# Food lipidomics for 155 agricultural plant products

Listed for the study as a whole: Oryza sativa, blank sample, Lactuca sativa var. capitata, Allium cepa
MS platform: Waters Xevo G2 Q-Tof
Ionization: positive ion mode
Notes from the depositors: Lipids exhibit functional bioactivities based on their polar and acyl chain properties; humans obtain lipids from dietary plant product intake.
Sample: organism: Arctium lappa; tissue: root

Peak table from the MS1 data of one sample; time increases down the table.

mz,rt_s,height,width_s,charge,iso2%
241.204,528,4.6e2,2,2,-
993.857,528,5.5e2,1,-,-
719.464,528,4.3e2,2,-,-
706.635,528,3.5e2,2,-,-
952.823,529,8.2e2,3,-,-
871.579,529,5.7e2,3,-,-
575.496,529,3.9e2,6,-,-
851.797,529,7.0e2,2,1,-
927.814,529,3.5e2,5,-,-
673.488,529,3.1e2,3,-,-
199.174,529,2.8e2,2,-,-
720.640,529,5.7e2,2,-,-
1279.320,529,3.1e2,2,-,-
207.162,529,4.7e2,1,-,-
850.789,530,7.4e2,4,-,-
1277.367,530,4.3e2,2,-,-
683.573,530,3.0e2,1,-,-
715.483,530,2.8e2,2,-,-
690.509,531,9.3e2,5,-,-
851.777,531,5.5e2,1,-,-
695.484,531,4.0e2,1,-,-
967.864,531,3.6e2,3,-,-
719.642,531,3.4e2,2,-,-
396.366,531,2.9e2,2,-,-
188.955,531,8.9e2,2,-,-
732.638,531,4.2e2,1,-,-
693.644,531,3.4e2,3,-,-
167.037,531,3.3e2,4,-,-
872.570,531,3.3e2,5,-,-
953.853,531,7.6e2,1,-,-
697.463,531,4.1e2,2,-,-
139.123,532,3.8e2,3,-,-
871.556,532,3.6e2,1,-,-
680.638,532,3.6e2,1,-,-
1186.988,532,3.1e2,2,-,-
688.471,532,3.0e2,3,-,-
731.645,532,2.8e2,3,-,-
941.837,532,8.1e2,2,-,-
716.518,532,3.7e2,2,-,-
171.149,532,3.5e2,5,-,-
732.673,532,3.3e2,3,-,-
706.619,532,2.8e2,3,-,-
704.620,532,3.2e2,2,-,-
392.282,533,6.2e2,2,-,-
125.110,533,3.7e2,2,-,-
241.202,533,5.0e2,1,-,-
871.573,533,4.2e2,2,-,-
707.648,533,3.2e2,3,-,-
149.023,533,9.1e2,11,-,-
118.084,533,3.5e2,1,-,-
190.953,534,8.1e2,2,-,-
149.026,534,6.6e2,8,-,-
392.270,534,4.8e2,2,-,-
155.114,534,3.0e2,5,-,-
782.566,534,2.7e2,3,-,-
876.794,534,6.5e2,4,-,-
941.860,534,5.2e2,2,-,-
111.093,534,3.1e2,4,-,-
167.032,534,2.9e2,2,-,-
691.486,534,4.7e2,2,-,-
838.784,534,4.9e2,3,1,-
392.292,534,4.5e2,3,-,-
903.823,534,4.2e2,6,-,-
410.400,535,3.8e2,1,-,-
713.486,535,3.5e2,2,-,-
673.470,535,2.9e2,1,-,-
688.481,535,3.9e2,7,-,-
716.535,535,3.9e2,2,-,-
694.620,535,2.9e2,1,-,-
941.812,535,2.7e2,2,-,-
392.285,536,4.8e2,3,-,-
982.880,536,3.3e2,2,-,-
691.641,536,3.1e2,2,-,-
871.587,536,3.0e2,2,1,-
902.786,536,2.9e2,3,-,-
695.473,536,4.3e2,2,1,-
128.106,536,2.7e2,12,-,-
876.808,536,9.3e2,7,1,30
125.107,536,3.8e2,6,-,-
338.338,536,3.6e2,3,-,-
241.203,536,3.4e2,3,2,-
190.958,537,9.0e2,13,-,-
688.491,537,3.6e2,4,-,-
129.103,537,3.4e2,4,-,-
903.803,537,3.3e2,3,-,-
169.137,537,4.3e2,3,-,-
871.561,537,3.0e2,1,-,-
978.850,537,6.2e2,7,-,-
713.566,537,5.1e2,10,-,-
749.699,537,4.4e2,7,-,-
762.674,537,4.0e2,4,-,-
139.127,537,3.6e2,2,-,-
782.515,537,3.4e2,3,-,-
719.458,538,4.4e2,7,-,-
692.507,538,4.2e2,2,-,-
980.843,538,3.1e2,5,-,-
111.096,538,2.8e2,6,-,-
712.511,539,7.6e2,5,-,-
747.671,539,7.2e2,8,-,-
721.656,539,6.7e2,5,-,-
